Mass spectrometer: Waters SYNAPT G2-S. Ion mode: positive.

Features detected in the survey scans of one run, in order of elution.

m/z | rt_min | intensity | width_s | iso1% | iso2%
853.157 | 24.47 | 2.4e2 | 4 | - | -
514.292 | 24.47 | 2.4e2 | 3 | - | -
934.139 | 24.47 | 3.4e2 | 1 | - | -
332.326 | 24.48 | 3.8e2 | 3 | - | -
768.115 | 24.48 | 2.3e2 | 1 | - | -
329.249 | 24.48 | 2.7e2 | 2 | - | -
492.268 | 24.48 | 2.3e2 | 1 | - | -
364.327 | 24.49 | 2.6e2 | 3 | - | -
916.194 | 24.49 | 2.1e2 | 3 | - | -
852.175 | 24.49 | 3.8e2 | 1 | - | -
463.241 | 24.49 | 2.4e2 | 3 | - | -
836.123 | 24.49 | 2.7e2 | 8 | - | -
240.229 | 24.50 | 2.3e2 | 2 | - | -
325.203 | 24.53 | 2.2e2 | 2 | - | -
314.874 | 24.53 | 2.1e2 | 2 | - | -
291.132 | 24.53 | 4.4e2 | 3 | - | -
836.134 | 24.53 | 3.0e2 | 6 | - | -
171.147 | 24.53 | 2.1e2 | 6 | - | -
895.226 | 24.54 | 2.2e2 | 1 | - | -
279.089 | 24.55 | 2.1e2 | 4 | - | -
331.209 | 24.55 | 4.0e2 | 2 | - | -
171.111 | 24.56 | 4.2e2 | 3 | - | -
332.324 | 24.59 | 2.1e2 | 3 | - | -
519.352 | 24.60 | 2.2e2 | 5 | - | -
894.196 | 24.60 | 2.5e2 | 1 | - | -
894.205 | 24.61 | 3.5e2 | 4 | - | -
888.163 | 24.61 | 3.1e2 | 2 | - | -
59.060 | 24.61 | 3.2e2 | 2 | - | -
360.357 | 24.61 | 2.7e2 | 2 | - | -
332.326 | 24.64 | 2.2e2 | 5 | - | -
192.156 | 24.64 | 2.1e2 | 4 | - | -
886.153 | 24.67 | 2.6e2 | 2 | 37 | -
492.276 | 24.67 | 2.8e2 | 1 | - | -
866.168 | 24.68 | 3.9e2 | 1 | 74 | -
158.009 | 24.68 | 2.8e2 | 2 | - | -
852.166 | 24.69 | 3.0e2 | 4 | - | -
838.150 | 24.69 | 2.9e2 | 2 | - | -
388.173 | 24.69 | 2.2e2 | 1 | - | -
872.128 | 24.69 | 2.1e2 | 1 | - | -
129.101 | 24.71 | 2.8e2 | 1 | - | -
194.116 | 24.71 | 2.1e2 | 2 | - | -
285.330 | 24.72 | 3.2e2 | 2 | - | -
866.173 | 24.73 | 4.0e2 | 3 | 81 | -
111.092 | 24.73 | 2.3e2 | 1 | - | -
491.275 | 24.73 | 2.2e2 | 1 | - | -
170.126 | 24.73 | 3.2e2 | 1 | - | -
852.157 | 24.73 | 2.3e2 | 2 | 30 | -
850.152 | 24.74 | 2.2e2 | 1 | - | -
171.147 | 24.74 | 2.1e2 | 3 | - | -
912.136 | 24.75 | 2.9e2 | 1 | - | -
838.146 | 24.75 | 2.3e2 | 1 | - | -
428.032 | 24.75 | 2.2e2 | 2 | - | -
446.260 | 24.77 | 3.3e2 | 1 | - | -
111.090 | 24.77 | 3.1e2 | 1 | - | -
285.328 | 24.78 | 2.3e2 | 6 | - | -
150.112 | 24.81 | 2.4e2 | 2 | - | -
428.031 | 24.82 | 2.2e2 | 3 | - | -
279.086 | 24.82 | 2.4e2 | 1 | - | -
428.027 | 24.82 | 3.7e2 | 6 | - | -
492.269 | 24.83 | 2.1e2 | 1 | - | -
284.325 | 24.85 | 4.1e2 | 4 | - | -
912.137 | 24.85 | 2.8e2 | 2 | - | -
448.249 | 24.85 | 2.2e2 | 1 | - | -
291.136 | 24.87 | 3.0e2 | 1 | - | -
98.974 | 24.87 | 3.5e2 | 5 | - | -
866.181 | 24.88 | 2.8e2 | 2 | 35 | -
136.060 | 24.88 | 2.6e2 | 2 | - | -
894.207 | 24.88 | 2.4e2 | 1 | - | -
171.146 | 24.89 | 2.7e2 | 2 | - | -
446.264 | 24.91 | 2.6e2 | 2 | - | -
866.190 | 24.91 | 2.3e2 | 2 | 48 | -
428.034 | 24.92 | 3.2e2 | 1 | - | -
98.974 | 24.93 | 2.7e2 | 2 | - | -
428.029 | 24.93 | 4.3e2 | 3 | - | -
886.150 | 24.94 | 2.2e2 | 1 | - | -
171.110 | 24.96 | 4.1e2 | 4 | - | -
229.049 | 24.96 | 3.1e2 | 1 | - | -
446.259 | 24.96 | 2.9e2 | 1 | - | -
229.045 | 24.97 | 3.2e2 | 2 | - | -
